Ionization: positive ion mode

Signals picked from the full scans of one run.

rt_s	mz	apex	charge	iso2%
635	130.969	3.4e1	-	-
636	570.230	1.3e1	-	-
636	243.212	5.7e1	-	-
636	1370.746	4.4e1	1	-
636	309.209	2.9e1	-	-
636	269.179	2.6e1	-	-
636	729.284	1.8e1	-	-
636	1272.636	1.7e1	-	-
636	229.140	1.7e1	-	-
636	1045.507	1.6e1	-	-
636	471.078	1.5e1	-	-
636	741.248	1.4e1	-	-
637	677.371	7.1e1	-	-
637	1044.021	6.7e1	2	-
637	733.294	5.5e1	-	-
637	262.230	4.8e1	-	-
637	660.354	4.8e1	-	-
637	1375.720	4.5e1	-	-
637	703.815	2.3e1	-	-
637	707.829	2.3e1	-	-
637	572.231	1.8e1	-	-
637	577.275	7.2e1	-	-
637	715.325	6.4e1	1	-
637	366.147	5.5e1	-	-
637	1271.654	2.9e1	-	-
637	369.155	1.7e1	-	-
637	365.648	1.4e1	-	-
638	293.213	5.5e1	-	-
638	368.654	2.0e1	-	-
638	1153.664	1.8e1	-	-
638	648.204	2.6e1	-	-
638	649.209	2.1e1	-	-
639	469.308	1.4e1	-	-
639	468.312	6.3e1	-	-
640	143.960	1.9e1	-	-
640	112.967	1.5e1	-	-
641	186.962	4.4e1	-	-
641	169.983	1.5e1	-	-
641	258.885	1.3e1	-	-
641	115.969	1.8e1	-	-
